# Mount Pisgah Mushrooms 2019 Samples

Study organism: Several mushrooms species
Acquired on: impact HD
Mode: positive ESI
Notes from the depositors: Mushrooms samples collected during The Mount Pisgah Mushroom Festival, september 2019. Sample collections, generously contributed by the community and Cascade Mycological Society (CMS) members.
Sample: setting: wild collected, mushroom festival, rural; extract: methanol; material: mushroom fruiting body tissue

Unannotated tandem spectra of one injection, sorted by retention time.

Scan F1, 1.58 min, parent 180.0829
| m/z | rel. int. |
|---|---|
| 120.0564 | 999 |
| 103.0277 | 905 |
| 93.0429 | 151 |
| 77.0082 | 134 |
| 91.0259 | 106 |
| 121.0393 | 87 |
| 121.0041 | 80 |
| 121.0600 | 56 |
| 122.0658 | 49 |
| 119.0439 | 48 |

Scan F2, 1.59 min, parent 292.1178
| m/z | rel. int. |
|---|---|
| 188.0529 | 999 |
| 146.0382 | 587 |
| 136.0529 | 306 |
| 144.0589 | 156 |
| 230.0998 | 149 |
| 159.0728 | 148 |
| 132.0582 | 141 |
| 248.1143 | 120 |
| 205.0812 | 103 |
| 189.0557 | 98 |

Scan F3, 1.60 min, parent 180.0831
| m/z | rel. int. |
|---|---|
| 120.0564 | 999 |
| 103.0272 | 458 |
| 91.0251 | 141 |
| 93.0424 | 100 |
| 121.0613 | 96 |
| 121.0045 | 83 |
| 105.0071 | 66 |
| 77.0109 | 60 |
| 106.0426 | 48 |
| 105.0423 | 42 |

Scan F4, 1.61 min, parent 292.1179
| m/z | rel. int. |
|---|---|
| 188.0522 | 999 |
| 146.0377 | 507 |
| 136.0532 | 271 |
| 170.0778 | 183 |
| 159.0688 | 168 |
| 230.1042 | 128 |
| 130.0423 | 120 |
| 248.1143 | 114 |
| 170.0406 | 84 |
| 91.0261 | 77 |

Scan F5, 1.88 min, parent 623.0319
| m/z | rel. int. |
|---|---|
| 540.0043 | 999 |
| 623.0319 | 980 |
| 477.9863 | 336 |
| 558.0170 | 319 |
| 393.9641 | 230 |
| 455.9819 | 209 |
| 475.9893 | 197 |
| 413.9716 | 129 |
| 415.9659 | 126 |
| 331.9440 | 119 |

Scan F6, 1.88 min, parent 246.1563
| m/z | rel. int. |
|---|---|
| 84.9997 | 999 |
| 86.0674 | 218 |
| 246.1550 | 210 |
| 187.0758 | 100 |
| 162.0909 | 50 |
| 190.0303 | 44 |
| 244.0771 | 44 |
| 132.0789 | 41 |

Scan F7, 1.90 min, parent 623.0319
| m/z | rel. int. |
|---|---|
| 623.0316 | 999 |
| 540.0038 | 865 |
| 477.9856 | 356 |
| 558.0142 | 300 |
| 393.9631 | 206 |
| 475.9891 | 200 |
| 455.9844 | 180 |
| 413.9714 | 119 |
| 415.9650 | 109 |
| 331.9435 | 94 |

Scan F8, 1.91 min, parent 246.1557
| m/z | rel. int. |
|---|---|
| 84.9998 | 999 |
| 86.0682 | 204 |
| 246.1566 | 146 |
| 187.0769 | 119 |
| 144.0778 | 62 |
| 129.0539 | 50 |

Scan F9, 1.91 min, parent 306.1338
| m/z | rel. int. |
|---|---|
| 188.0514 | 999 |
| 146.0372 | 416 |
| 144.0586 | 155 |
| 159.0717 | 117 |
| 205.0809 | 82 |
| 130.0412 | 78 |
| 132.0592 | 77 |
| 189.0566 | 75 |
| 170.0360 | 61 |
| 129.0425 | 55 |

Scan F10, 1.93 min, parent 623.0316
| m/z | rel. int. |
|---|---|
| 623.0315 | 999 |
| 540.0040 | 798 |
| 477.9853 | 319 |
| 558.0154 | 246 |
| 393.9631 | 172 |
| 475.9897 | 169 |
| 455.9832 | 161 |
| 413.9711 | 111 |
| 415.9666 | 93 |
| 331.9443 | 83 |

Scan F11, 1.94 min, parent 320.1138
| m/z | rel. int. |
|---|---|
| 188.0517 | 999 |
| 146.0371 | 247 |
| 130.0414 | 227 |
| 159.0701 | 183 |
| 144.0593 | 84 |
| 143.0220 | 72 |
| 205.0801 | 70 |
| 243.0620 | 69 |
| 132.0582 | 68 |
| 169.0582 | 67 |

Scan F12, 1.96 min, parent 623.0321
| m/z | rel. int. |
|---|---|
| 623.0314 | 999 |
| 540.0042 | 852 |
| 477.9856 | 317 |
| 558.0157 | 274 |
| 475.9899 | 178 |
| 393.9633 | 169 |
| 455.9825 | 153 |
| 413.9719 | 115 |
| 415.9647 | 114 |
| 331.9443 | 103 |

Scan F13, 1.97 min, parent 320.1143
| m/z | rel. int. |
|---|---|
| 188.0522 | 999 |
| 146.0382 | 448 |
| 159.0712 | 243 |
| 130.0406 | 193 |
| 144.0586 | 105 |
| 189.0567 | 90 |
| 170.0401 | 85 |
| 158.0620 | 79 |
| 132.0566 | 69 |
| 143.0227 | 68 |

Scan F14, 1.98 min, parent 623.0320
| m/z | rel. int. |
|---|---|
| 623.0312 | 999 |
| 540.0045 | 893 |
| 477.9859 | 351 |
| 558.0140 | 292 |
| 393.9644 | 226 |
| 475.9904 | 203 |
| 455.9832 | 168 |
| 413.9708 | 121 |
| 331.9442 | 117 |
| 415.9675 | 109 |

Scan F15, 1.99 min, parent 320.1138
| m/z | rel. int. |
|---|---|
| 188.0512 | 999 |
| 146.0385 | 478 |
| 130.0409 | 178 |
| 159.0709 | 160 |
| 143.0232 | 158 |
| 144.0595 | 120 |
| 169.0534 | 117 |
| 170.0401 | 84 |
| 171.0714 | 81 |
| 274.1041 | 69 |

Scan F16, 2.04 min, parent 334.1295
| m/z | rel. int. |
|---|---|
| 188.0515 | 999 |
| 146.0375 | 547 |
| 84.0165 | 345 |
| 189.0539 | 188 |
| 159.0704 | 175 |
| 130.0419 | 145 |
| 270.1127 | 119 |
| 205.0788 | 118 |
| 147.0410 | 102 |
| 132.0603 | 94 |

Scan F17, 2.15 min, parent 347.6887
| m/z | rel. int. |
|---|---|
| 181.0777 | 999 |
| 70.0345 | 837 |
| 169.1136 | 661 |
| 209.0766 | 429 |
| 272.1578 | 375 |
| 255.1319 | 283 |
| 336.1910 | 279 |
| 197.1117 | 257 |
| 112.0603 | 235 |
| 239.1364 | 219 |

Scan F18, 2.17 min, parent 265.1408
| m/z | rel. int. |
|---|---|
| 120.0564 | 999 |
| 72.0506 | 387 |
| 116.0468 | 175 |
| 206.0874 | 157 |
| 70.0346 | 143 |
| 148.9940 | 108 |
| 121.0580 | 98 |
| 164.0515 | 74 |
| 175.0986 | 72 |
| 103.0272 | 67 |

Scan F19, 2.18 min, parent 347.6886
| m/z | rel. int. |
|---|---|
| 181.0781 | 999 |
| 169.1128 | 693 |
| 209.0759 | 410 |
| 272.1591 | 370 |
| 70.0346 | 348 |
| 112.0622 | 336 |
| 255.1323 | 239 |
| 197.1115 | 232 |
| 239.1357 | 201 |
| 199.0915 | 177 |

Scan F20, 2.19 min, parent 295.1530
| m/z | rel. int. |
|---|---|
| 136.0528 | 999 |
| 91.0264 | 240 |
| 119.0238 | 195 |
| 137.0554 | 94 |
| 118.0398 | 54 |

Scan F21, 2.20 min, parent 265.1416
| m/z | rel. int. |
|---|---|
| 120.0559 | 999 |
| 72.0509 | 421 |
| 166.0666 | 128 |
| 116.0446 | 83 |
| 121.0596 | 56 |
| 103.0263 | 49 |
| 84.0510 | 47 |

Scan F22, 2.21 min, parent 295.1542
| m/z | rel. int. |
|---|---|
| 136.0524 | 999 |
| 119.0242 | 206 |
| 91.0273 | 101 |
| 137.0564 | 75 |

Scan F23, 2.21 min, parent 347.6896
| m/z | rel. int. |
|---|---|
| 181.0790 | 999 |
| 169.1131 | 847 |
| 209.0738 | 547 |
| 239.1379 | 419 |
| 70.0336 | 416 |
| 255.1351 | 383 |
| 272.1597 | 359 |
| 112.0604 | 325 |
| 84.0173 | 322 |
| 116.0453 | 293 |

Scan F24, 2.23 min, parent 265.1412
| m/z | rel. int. |
|---|---|
| 120.0561 | 999 |
| 72.0503 | 288 |
| 116.0454 | 175 |
| 85.0006 | 104 |
| 103.0273 | 80 |
| 121.0586 | 78 |
| 70.0331 | 50 |

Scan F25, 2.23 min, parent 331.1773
| m/z | rel. int. |
|---|---|
| 110.0452 | 999 |
| 235.1031 | 447 |
| 116.0458 | 387 |
| 318.1440 | 385 |
| 253.1155 | 361 |
| 70.0352 | 301 |
| 86.0688 | 242 |
| 156.0543 | 220 |
| 249.0843 | 216 |
| 239.0992 | 201 |

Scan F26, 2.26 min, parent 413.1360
| m/z | rel. int. |
|---|---|
| 136.0386 | 999 |
| 162.0204 | 719 |
| 281.0865 | 251 |
| 137.0395 | 73 |
| 163.0253 | 60 |
| 120.0398 | 43 |

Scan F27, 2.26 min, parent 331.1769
| m/z | rel. int. |
|---|---|
| 110.0452 | 999 |
| 239.0978 | 241 |
| 70.0349 | 226 |
| 116.0440 | 218 |
| 318.1440 | 198 |
| 235.1034 | 195 |
| 253.1134 | 173 |
| 156.0539 | 156 |
| 183.1300 | 153 |
| 195.0684 | 132 |

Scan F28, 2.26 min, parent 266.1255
| m/z | rel. int. |
|---|---|
| 85.0004 | 999 |
| 105.0072 | 363 |
| 207.0479 | 199 |
| 120.0563 | 142 |
| 266.1255 | 95 |
| 144.0791 | 86 |
| 121.0566 | 75 |
| 84.0529 | 71 |
| 153.0827 | 69 |
| 123.0201 | 65 |

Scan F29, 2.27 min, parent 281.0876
| m/z | rel. int. |
|---|---|
| 238.0728 | 999 |
| 130.0413 | 184 |
| 136.0410 | 165 |
| 110.0459 | 150 |
| 162.0223 | 136 |
| 210.0775 | 127 |
| 84.0539 | 103 |
| 149.0030 | 92 |
| 211.0785 | 88 |
| 81.0395 | 87 |

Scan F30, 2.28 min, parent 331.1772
| m/z | rel. int. |
|---|---|
| 110.0451 | 999 |
| 253.1149 | 324 |
| 235.1035 | 293 |
| 70.0345 | 291 |
| 116.0447 | 267 |
| 86.0689 | 228 |
| 318.1456 | 221 |
| 156.0543 | 171 |
| 129.0786 | 164 |
| 223.0638 | 119 |

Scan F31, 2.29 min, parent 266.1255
| m/z | rel. int. |
|---|---|
| 84.9999 | 999 |
| 105.0076 | 333 |
| 120.0557 | 212 |
| 207.0475 | 161 |
| 121.0600 | 147 |
| 266.1285 | 104 |
| 116.0466 | 101 |
| 144.0825 | 88 |
| 136.0369 | 87 |
| 123.0206 | 80 |

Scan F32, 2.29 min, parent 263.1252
| m/z | rel. int. |
|---|---|
| 120.0566 | 999 |
| 116.0459 | 285 |
| 84.9999 | 108 |
| 103.0280 | 85 |
| 143.0118 | 73 |
| 121.0596 | 68 |
| 70.0342 | 56 |

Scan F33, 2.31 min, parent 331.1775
| m/z | rel. int. |
|---|---|
| 110.0454 | 999 |
| 70.0347 | 441 |
| 318.1456 | 361 |
| 116.0451 | 307 |
| 253.1160 | 295 |
| 235.1037 | 289 |
| 188.0506 | 268 |
| 86.0685 | 222 |
| 120.0562 | 202 |
| 84.0521 | 197 |

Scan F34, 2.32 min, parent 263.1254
| m/z | rel. int. |
|---|---|
| 120.0558 | 999 |
| 116.0455 | 269 |
| 103.0274 | 111 |
| 143.0124 | 110 |
| 70.0334 | 50 |
| 121.0607 | 45 |

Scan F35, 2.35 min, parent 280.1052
| m/z | rel. int. |
|---|---|
| 130.0413 | 999 |
| 234.0961 | 552 |
| 176.0511 | 146 |
| 131.0455 | 143 |
| 103.0273 | 142 |
| 190.1033 | 127 |
| 119.0486 | 98 |
| 110.0461 | 78 |
| 120.0550 | 72 |
| 105.0435 | 70 |

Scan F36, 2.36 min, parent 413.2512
| m/z | rel. int. |
|---|---|
| 305.1907 | 999 |
| 413.2515 | 829 |
| 269.1972 | 704 |
| 305.6928 | 468 |
| 269.6981 | 256 |
| 177.1303 | 206 |
| 362.7239 | 161 |
| 191.1293 | 145 |
| 382.2504 | 104 |
| 363.2249 | 102 |

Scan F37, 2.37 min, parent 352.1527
| m/z | rel. int. |
|---|---|
| 136.0395 | 999 |
| 220.1036 | 956 |
| 202.0911 | 245 |
| 221.1080 | 81 |
| 70.0341 | 72 |
| 185.0674 | 61 |
| 84.0534 | 57 |
| 137.0424 | 51 |
| 110.0462 | 47 |
| 148.0406 | 47 |

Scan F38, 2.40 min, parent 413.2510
| m/z | rel. int. |
|---|---|
| 413.2517 | 999 |
| 305.1913 | 917 |
| 269.1976 | 511 |
| 305.6939 | 392 |
| 362.7238 | 179 |
| 269.6996 | 168 |
| 86.0684 | 151 |
| 177.1304 | 136 |
| 110.0446 | 128 |
| 129.0792 | 115 |

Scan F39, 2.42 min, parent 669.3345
| m/z | rel. int. |
|---|---|
| 187.0895 | 999 |
| 622.0290 | 631 |
| 169.0773 | 616 |
| 511.2843 | 516 |
| 268.1511 | 397 |
| 669.3369 | 332 |
| 141.0804 | 324 |
| 555.2832 | 217 |
| 129.0788 | 214 |
| 297.1826 | 167 |

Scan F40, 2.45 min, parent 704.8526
| m/z | rel. int. |
|---|---|
| 187.0889 | 999 |
| 169.1128 | 451 |
| 197.1114 | 354 |
| 644.0110 | 338 |
| 633.8096 | 334 |
| 634.3140 | 222 |
| 526.2505 | 199 |
| 240.1189 | 163 |
| 397.2014 | 143 |
| 555.2761 | 138 |

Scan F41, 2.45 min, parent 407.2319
| m/z | rel. int. |
|---|---|
| 230.1238 | 999 |
| 323.1865 | 722 |
| 164.0866 | 368 |
| 212.1101 | 347 |
| 129.0790 | 220 |
| 371.2079 | 216 |
| 353.2012 | 211 |
| 86.0675 | 202 |
| 120.0559 | 181 |
| 196.1141 | 164 |

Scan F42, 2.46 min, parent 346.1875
| m/z | rel. int. |
|---|---|
| 187.0892 | 999 |
| 142.0633 | 449 |
| 127.0638 | 182 |
| 169.0777 | 176 |
| 86.0687 | 143 |
| 188.0923 | 92 |
| 170.0635 | 90 |
| 152.0507 | 70 |
| 72.0503 | 69 |
| 84.0530 | 69 |

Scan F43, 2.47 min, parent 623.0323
| m/z | rel. int. |
|---|---|
| 623.0323 | 999 |
| 540.0043 | 948 |
| 477.9863 | 371 |
| 558.0152 | 285 |
| 393.9635 | 213 |
| 475.9903 | 208 |
| 455.9821 | 204 |
| 413.9736 | 133 |
| 415.9667 | 131 |
| 331.9438 | 126 |

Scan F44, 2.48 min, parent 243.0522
| m/z | rel. int. |
|---|---|
| 147.0223 | 999 |
| 141.0323 | 138 |
| 119.0240 | 127 |
| 126.0065 | 122 |
| 148.0248 | 110 |
| 91.0277 | 102 |
| 84.0147 | 92 |
| 133.0427 | 84 |
| 110.9803 | 77 |
| 155.0098 | 73 |

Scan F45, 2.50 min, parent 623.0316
| m/z | rel. int. |
|---|---|
| 623.0312 | 999 |
| 540.0045 | 872 |
| 477.9864 | 352 |
| 558.0159 | 277 |
| 393.9635 | 221 |
| 475.9910 | 169 |
| 455.9832 | 158 |
| 415.9674 | 129 |
| 413.9731 | 119 |
| 331.9451 | 94 |

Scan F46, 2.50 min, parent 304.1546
| m/z | rel. int. |
|---|---|
| 188.0520 | 999 |
| 146.0376 | 372 |
| 159.0703 | 255 |
| 144.0587 | 210 |
| 132.0559 | 165 |
| 72.0500 | 127 |
| 170.0397 | 101 |
| 130.0415 | 78 |
| 205.0800 | 76 |
| 110.0439 | 54 |

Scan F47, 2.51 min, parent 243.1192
| m/z | rel. int. |
|---|---|
| 147.0219 | 999 |
| 119.0243 | 184 |
| 133.0421 | 164 |
| 86.0677 | 131 |
| 241.1257 | 82 |
| 201.0361 | 79 |
| 148.0269 | 65 |
| 91.0256 | 64 |
| 105.0430 | 57 |
| 157.0276 | 56 |

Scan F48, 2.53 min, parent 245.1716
| m/z | rel. int. |
|---|---|
| 86.0679 | 999 |
| 147.0217 | 415 |
| 119.0242 | 127 |
| 157.0290 | 87 |
| 129.0300 | 80 |
| 133.0437 | 59 |
| 87.0701 | 51 |
| 91.0246 | 42 |

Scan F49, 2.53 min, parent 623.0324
| m/z | rel. int. |
|---|---|
| 623.0320 | 999 |
| 540.0038 | 787 |
| 477.9851 | 324 |
| 558.0151 | 233 |
| 475.9892 | 170 |
| 393.9648 | 163 |
| 455.9824 | 158 |
| 413.9696 | 97 |
| 331.9453 | 94 |
| 541.0038 | 91 |

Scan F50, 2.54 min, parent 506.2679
| m/z | rel. int. |
|---|---|
| 173.0721 | 999 |
| 201.0693 | 805 |
| 129.0787 | 673 |
| 358.1877 | 395 |
| 102.0287 | 307 |
| 486.2871 | 305 |
| 183.1313 | 266 |
| 325.2162 | 252 |
| 211.1298 | 245 |
| 86.0675 | 221 |

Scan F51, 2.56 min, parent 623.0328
| m/z | rel. int. |
|---|---|
| 623.0314 | 999 |
| 540.0043 | 846 |
| 477.9861 | 287 |
| 558.0142 | 238 |
| 393.9638 | 172 |
| 455.9842 | 159 |
| 475.9886 | 150 |
| 413.9717 | 111 |
| 415.9680 | 110 |
| 541.0049 | 80 |

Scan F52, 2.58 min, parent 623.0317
| m/z | rel. int. |
|---|---|
| 623.0311 | 999 |
| 540.0043 | 960 |
| 477.9853 | 350 |
| 558.0157 | 314 |
| 475.9897 | 215 |
| 393.9641 | 202 |
| 455.9820 | 202 |
| 413.9716 | 118 |
| 415.9660 | 114 |
| 541.0063 | 112 |

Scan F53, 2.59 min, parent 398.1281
| m/z | rel. int. |
|---|---|
| 156.0565 | 999 |
| 110.0450 | 953 |
| 243.0501 | 631 |
| 86.0685 | 251 |
| 129.0793 | 228 |
| 84.0162 | 209 |
| 279.0737 | 205 |
| 70.0350 | 193 |
| 147.0221 | 185 |
| 169.0762 | 172 |

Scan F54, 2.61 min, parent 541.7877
| m/z | rel. int. |
|---|---|
| 201.0696 | 999 |
| 173.0725 | 746 |
| 183.1301 | 356 |
| 129.0794 | 315 |
| 211.1281 | 254 |
| 429.2321 | 239 |
| 197.1106 | 187 |
| 70.0351 | 185 |
| 169.1134 | 171 |
| 155.0596 | 168 |

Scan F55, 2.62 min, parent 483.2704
| m/z | rel. int. |
|---|---|
| 157.1120 | 999 |
| 185.1095 | 400 |
| 326.6812 | 391 |
| 129.0792 | 307 |
| 86.0684 | 242 |
| 327.1835 | 217 |
| 278.1532 | 214 |
| 254.1349 | 209 |
| 70.0344 | 205 |
| 181.0797 | 160 |

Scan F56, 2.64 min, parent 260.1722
| m/z | rel. int. |
|---|---|
| 84.9998 | 999 |
| 201.0945 | 122 |
| 260.1719 | 114 |
| 144.0801 | 90 |

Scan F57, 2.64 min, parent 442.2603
| m/z | rel. int. |
|---|---|
| 214.1017 | 999 |
| 157.0762 | 776 |
| 86.0677 | 535 |
| 143.0953 | 486 |
| 299.1965 | 392 |
| 129.0784 | 337 |
| 230.1231 | 301 |
| 200.1215 | 281 |
| 116.0457 | 257 |
| 70.0349 | 239 |

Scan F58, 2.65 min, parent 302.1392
| m/z | rel. int. |
|---|---|
| 159.0707 | 999 |
| 132.0571 | 346 |
| 243.0496 | 214 |
| 170.0402 | 202 |
| 147.0214 | 166 |
| 144.0578 | 157 |
| 130.0413 | 112 |
| 114.0289 | 82 |
| 160.0742 | 69 |
| 142.0424 | 67 |

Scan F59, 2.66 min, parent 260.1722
| m/z | rel. int. |
|---|---|
| 84.9997 | 999 |
| 201.0937 | 140 |
| 260.1719 | 108 |
| 144.0786 | 87 |
| 86.0025 | 48 |

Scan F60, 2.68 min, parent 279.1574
| m/z | rel. int. |
|---|---|
| 86.0681 | 999 |
| 120.0558 | 582 |
| 166.0661 | 171 |
| 69.0386 | 66 |
| 121.0599 | 54 |
| 84.0540 | 42 |

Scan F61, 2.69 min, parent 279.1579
| m/z | rel. int. |
|---|---|
| 120.0563 | 999 |
| 86.0679 | 937 |
| 166.0656 | 165 |
| 84.0153 | 148 |
| 69.0389 | 114 |
| 121.0593 | 110 |
| 103.0272 | 97 |
| 147.0213 | 60 |
| 161.0383 | 59 |
| 70.0321 | 56 |

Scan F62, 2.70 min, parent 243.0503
| m/z | rel. int. |
|---|---|
| 147.0218 | 999 |
| 119.0248 | 242 |
| 133.0417 | 117 |
| 145.0412 | 69 |
| 148.0252 | 68 |
| 105.0422 | 63 |
| 141.0476 | 59 |
| 243.0489 | 49 |
| 169.0450 | 49 |

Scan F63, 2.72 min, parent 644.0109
| m/z | rel. int. |
|---|---|
| 272.1488 | 999 |
| 197.1105 | 430 |
| 169.1129 | 350 |
| 171.0929 | 312 |
| 254.1371 | 230 |
| 644.0098 | 225 |
| 325.2152 | 211 |
| 129.0795 | 186 |
| 226.1386 | 165 |
| 183.1302 | 144 |

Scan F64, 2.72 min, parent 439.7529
| m/z | rel. int. |
|---|---|
| 157.1130 | 999 |
| 437.2298 | 664 |
| 86.0678 | 611 |
| 185.1102 | 439 |
| 201.1045 | 336 |
| 181.0788 | 298 |
| 283.1634 | 292 |
| 229.1403 | 281 |
| 197.1115 | 269 |
| 336.1906 | 251 |

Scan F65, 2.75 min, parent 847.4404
| m/z | rel. int. |
|---|---|
| 287.1233 | 999 |
| 847.4376 | 246 |
| 288.1266 | 191 |
| 212.0871 | 128 |
| 270.0953 | 113 |
| 190.0624 | 55 |
| 129.0784 | 54 |
| 615.2636 | 52 |
| 728.3562 | 44 |
| 400.2133 | 43 |

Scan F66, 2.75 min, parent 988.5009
| m/z | rel. int. |
|---|---|
| 988.5029 | 999 |
| 571.3436 | 570 |
| 741.3795 | 350 |
| 628.2924 | 216 |
| 572.3489 | 173 |
| 211.1272 | 151 |
| 742.3827 | 144 |
| 842.4312 | 134 |
| 723.3736 | 125 |
| 324.2167 | 115 |

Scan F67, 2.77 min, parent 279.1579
| m/z | rel. int. |
|---|---|
| 120.0558 | 999 |
| 86.0683 | 159 |
| 103.0281 | 130 |
| 121.0602 | 55 |
| 166.0660 | 42 |

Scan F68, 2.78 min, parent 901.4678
| m/z | rel. int. |
|---|---|
| 901.4642 | 999 |
| 571.3413 | 614 |
| 654.3484 | 440 |
| 211.1264 | 251 |
| 541.2608 | 247 |
| 572.3452 | 203 |
| 601.2814 | 197 |
| 324.2177 | 190 |
| 755.3974 | 175 |
| 636.3389 | 151 |

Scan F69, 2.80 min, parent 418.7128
| m/z | rel. int. |
|---|---|
| 159.0709 | 999 |
| 129.0781 | 805 |
| 170.0405 | 705 |
| 155.0603 | 466 |
| 132.0571 | 395 |
| 258.1448 | 327 |
| 240.1201 | 299 |
| 241.1185 | 289 |
| 275.1584 | 261 |
| 274.1068 | 230 |

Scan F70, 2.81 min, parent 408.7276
| m/z | rel. int. |
|---|---|
| 159.0712 | 999 |
| 170.0401 | 870 |
| 129.0790 | 740 |
| 275.1600 | 408 |
| 132.0579 | 399 |
| 240.1203 | 390 |
| 255.1367 | 316 |
| 272.1603 | 307 |
| 187.0670 | 287 |
| 86.0688 | 254 |

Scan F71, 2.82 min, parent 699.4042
| m/z | rel. int. |
|---|---|
| 272.1484 | 999 |
| 410.2331 | 549 |
| 169.1134 | 369 |
| 311.1589 | 344 |
| 197.1106 | 321 |
| 428.2435 | 264 |
| 699.4016 | 177 |
| 171.0924 | 172 |
| 329.1695 | 167 |
| 273.1497 | 165 |

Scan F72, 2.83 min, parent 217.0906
| m/z | rel. int. |
|---|---|
| 155.0484 | 999 |
| 111.0193 | 489 |
| 83.0199 | 435 |
| 173.0605 | 381 |
| 113.0348 | 280 |
| 101.0332 | 228 |
| 127.0508 | 144 |
| 99.0171 | 90 |
| 174.0614 | 59 |
| 137.0356 | 46 |

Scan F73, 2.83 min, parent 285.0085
| m/z | rel. int. |
|---|---|
| 108.0186 | 999 |
| 155.9899 | 811 |
| 92.0218 | 754 |
| 129.9930 | 127 |
| 109.0211 | 76 |
| 110.0334 | 61 |

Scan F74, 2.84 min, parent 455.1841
| m/z | rel. int. |
|---|---|
| 239.0740 | 999 |
| 240.0775 | 140 |
| 86.0679 | 122 |
| 129.0785 | 103 |
| 215.1204 | 89 |
| 110.0461 | 79 |
| 120.0556 | 77 |
| 201.1042 | 63 |
| 183.1295 | 55 |
| 72.0502 | 50 |

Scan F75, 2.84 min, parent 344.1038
| m/z | rel. int. |
|---|---|
| 147.0218 | 999 |
| 86.0677 | 198 |
| 189.0353 | 183 |
| 119.0239 | 135 |
| 229.1388 | 113 |
| 116.0456 | 111 |
| 298.0966 | 82 |
| 148.0270 | 80 |
| 132.0795 | 62 |
| 183.1302 | 57 |

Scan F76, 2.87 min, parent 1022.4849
| m/z | rel. int. |
|---|---|
| 1022.4861 | 999 |
| 605.3276 | 672 |
| 775.3643 | 286 |
| 606.3320 | 234 |
| 358.2041 | 178 |
| 876.4091 | 169 |
| 245.1138 | 145 |
| 1004.4702 | 133 |
| 776.3689 | 126 |
| 662.2792 | 122 |

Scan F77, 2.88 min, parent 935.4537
| m/z | rel. int. |
|---|---|
| 935.4508 | 999 |
| 605.3282 | 554 |
| 688.3319 | 291 |
| 245.1132 | 254 |
| 789.3828 | 211 |
| 358.2046 | 182 |
| 606.3302 | 172 |
| 575.2410 | 171 |
| 217.1165 | 141 |
| 689.3326 | 136 |

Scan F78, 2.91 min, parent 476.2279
| m/z | rel. int. |
|---|---|
| 274.1059 | 999 |
| 129.0786 | 604 |
| 302.1020 | 405 |
| 240.1196 | 403 |
| 143.0227 | 354 |
| 275.1589 | 354 |
| 132.0572 | 257 |
| 187.0681 | 250 |
| 275.1092 | 188 |
| 159.0705 | 186 |

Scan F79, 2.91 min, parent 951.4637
| m/z | rel. int. |
|---|---|
| 951.4623 | 999 |
| 302.1020 | 311 |
| 401.1763 | 305 |
| 275.1588 | 293 |
| 129.0780 | 148 |
| 551.2805 | 134 |
| 404.2078 | 103 |
| 240.1196 | 99 |
| 405.2069 | 89 |
| 548.2471 | 82 |

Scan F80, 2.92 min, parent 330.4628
| m/z | rel. int. |
|---|---|
| 130.0415 | 999 |
| 170.0400 | 792 |
| 163.0187 | 763 |
| 152.0488 | 318 |
| 159.0695 | 243 |
| 129.0781 | 217 |
| 84.0507 | 209 |
| 312.1125 | 209 |
| 120.0564 | 200 |
| 132.0575 | 187 |

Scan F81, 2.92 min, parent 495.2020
| m/z | rel. int. |
|---|---|
| 495.2008 | 999 |
| 365.1495 | 873 |
| 422.1658 | 731 |
| 438.1880 | 566 |
| 437.6875 | 463 |
| 422.6632 | 447 |
| 136.0527 | 398 |
| 86.0675 | 389 |
| 420.1670 | 354 |
| 487.1910 | 351 |

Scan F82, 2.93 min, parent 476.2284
| m/z | rel. int. |
|---|---|
| 274.1057 | 999 |
| 129.0785 | 703 |
| 302.1022 | 415 |
| 143.0228 | 413 |
| 240.1197 | 390 |
| 275.1593 | 322 |
| 132.0574 | 289 |
| 187.0683 | 266 |
| 159.0702 | 205 |
| 120.0564 | 200 |

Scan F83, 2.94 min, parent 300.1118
| m/z | rel. int. |
|---|---|
| 147.0221 | 999 |
| 283.0843 | 191 |
| 121.0036 | 142 |
| 119.0247 | 99 |
| 189.0360 | 89 |
| 148.0255 | 88 |
| 138.0327 | 80 |
| 139.0161 | 77 |
| 255.0864 | 47 |

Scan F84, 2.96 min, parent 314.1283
| m/z | rel. int. |
|---|---|
| 147.0222 | 999 |
| 152.0488 | 320 |
| 189.0359 | 219 |
| 119.0250 | 169 |
| 296.1171 | 152 |
| 148.0255 | 112 |
| 243.0525 | 64 |
| 269.1035 | 56 |
| 268.0831 | 52 |
| 91.0257 | 51 |

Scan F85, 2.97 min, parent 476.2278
| m/z | rel. int. |
|---|---|
| 274.1057 | 999 |
| 129.0787 | 619 |
| 275.1592 | 388 |
| 143.0238 | 351 |
| 120.0564 | 283 |
| 240.1189 | 269 |
| 132.0567 | 248 |
| 302.1036 | 235 |
| 258.1330 | 222 |
| 159.0706 | 190 |

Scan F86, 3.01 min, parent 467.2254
| m/z | rel. int. |
|---|---|
| 136.0522 | 999 |
| 188.0495 | 332 |
| 129.0807 | 300 |
| 235.1266 | 224 |
| 186.1048 | 185 |
| 159.0710 | 156 |
| 86.0677 | 124 |
| 120.0567 | 122 |
| 72.0509 | 111 |
| 84.0534 | 102 |

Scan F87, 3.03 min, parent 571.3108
| m/z | rel. int. |
|---|---|
| 249.1452 | 999 |
| 136.0524 | 622 |
| 86.0693 | 436 |
| 277.1408 | 360 |
| 295.1555 | 264 |
| 129.0787 | 185 |
| 229.1396 | 181 |
| 250.1460 | 172 |
| 215.1234 | 149 |
| 170.0375 | 148 |

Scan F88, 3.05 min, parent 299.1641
| m/z | rel. int. |
|---|---|
| 299.1637 | 999 |
| 151.1007 | 287 |
| 208.1024 | 93 |
| 150.0920 | 91 |
| 149.0857 | 81 |
| 164.1087 | 70 |
| 163.1014 | 48 |
| 103.0271 | 45 |
| 105.0432 | 35 |
| 152.1018 | 25 |

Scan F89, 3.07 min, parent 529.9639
| m/z | rel. int. |
|---|---|
| 166.0655 | 999 |
| 120.0567 | 781 |
| 86.0683 | 556 |
| 129.0787 | 442 |
| 528.3237 | 400 |
| 155.0977 | 258 |
| 136.0529 | 232 |
| 455.2676 | 223 |
| 342.1824 | 218 |
| 185.1093 | 217 |

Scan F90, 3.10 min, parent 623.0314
| m/z | rel. int. |
|---|---|
| 623.0317 | 999 |
| 540.0038 | 842 |
| 477.9845 | 328 |
| 558.0157 | 243 |
| 393.9649 | 185 |
| 475.9907 | 183 |
| 455.9832 | 166 |
| 413.9706 | 121 |
| 415.9659 | 99 |
| 541.0043 | 90 |

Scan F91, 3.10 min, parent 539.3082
| m/z | rel. int. |
|---|---|
| 120.0562 | 999 |
| 166.0658 | 786 |
| 129.0784 | 532 |
| 483.2995 | 288 |
| 86.0685 | 236 |
| 237.1092 | 235 |
| 370.2103 | 186 |
| 84.0522 | 183 |
| 136.0528 | 173 |
| 484.2969 | 170 |

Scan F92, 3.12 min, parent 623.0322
| m/z | rel. int. |
|---|---|
| 623.0322 | 999 |
| 540.0040 | 909 |
| 477.9852 | 299 |
| 558.0147 | 284 |
| 393.9644 | 206 |
| 475.9892 | 195 |
| 455.9828 | 187 |
| 415.9660 | 137 |
| 413.9713 | 117 |
| 331.9444 | 111 |

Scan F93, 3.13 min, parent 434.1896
| m/z | rel. int. |
|---|---|
| 159.0631 | 999 |
| 202.1082 | 206 |
| 287.1283 | 202 |
| 179.0287 | 195 |
| 162.0003 | 193 |
| 127.0869 | 149 |
| 129.0780 | 119 |
| 160.0658 | 112 |
| 136.0532 | 88 |
| 359.1574 | 82 |

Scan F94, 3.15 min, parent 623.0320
| m/z | rel. int. |
|---|---|
| 623.0325 | 999 |
| 540.0032 | 928 |
| 477.9857 | 350 |
| 558.0147 | 303 |
| 393.9628 | 201 |
| 455.9843 | 172 |
| 475.9893 | 161 |
| 331.9439 | 122 |
| 413.9718 | 117 |
| 415.9664 | 110 |

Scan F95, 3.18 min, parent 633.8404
| m/z | rel. int. |
|---|---|
| 136.0531 | 999 |
| 86.0681 | 763 |
| 295.1545 | 712 |
| 182.0626 | 677 |
| 129.0788 | 327 |
| 165.0350 | 218 |
| 169.0771 | 145 |
| 525.3002 | 140 |
| 426.2259 | 134 |
| 602.2886 | 130 |

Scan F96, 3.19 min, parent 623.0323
| m/z | rel. int. |
|---|---|
| 623.0318 | 999 |
| 540.0039 | 875 |
| 477.9850 | 306 |
| 558.0143 | 266 |
| 475.9899 | 195 |
| 393.9641 | 159 |
| 455.9820 | 139 |
| 413.9719 | 107 |
| 415.9669 | 106 |
| 331.9443 | 92 |

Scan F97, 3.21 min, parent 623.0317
| m/z | rel. int. |
|---|---|
| 623.0314 | 999 |
| 540.0035 | 921 |
| 477.9855 | 344 |
| 558.0147 | 291 |
| 393.9640 | 199 |
| 455.9819 | 192 |
| 475.9898 | 188 |
| 415.9663 | 142 |
| 413.9706 | 109 |
| 541.0058 | 106 |

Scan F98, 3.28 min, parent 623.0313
| m/z | rel. int. |
|---|---|
| 623.0314 | 999 |
| 540.0035 | 842 |
| 477.9856 | 278 |
| 558.0149 | 258 |
| 475.9888 | 188 |
| 393.9637 | 173 |
| 455.9834 | 155 |
| 541.0063 | 98 |
| 413.9705 | 94 |
| 415.9647 | 94 |

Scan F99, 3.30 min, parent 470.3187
| m/z | rel. int. |
|---|---|
| 470.3177 | 999 |
| 156.0557 | 729 |
| 110.0456 | 502 |
| 424.3124 | 88 |
| 157.0580 | 53 |
| 425.3127 | 37 |

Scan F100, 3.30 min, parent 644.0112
| m/z | rel. int. |
|---|---|
| 245.0609 | 999 |
| 644.0087 | 246 |
| 440.1620 | 164 |
| 257.0574 | 145 |
| 86.0680 | 126 |
| 183.1293 | 126 |
| 275.0654 | 116 |
| 84.0524 | 110 |
| 243.1565 | 102 |
| 277.0674 | 101 |
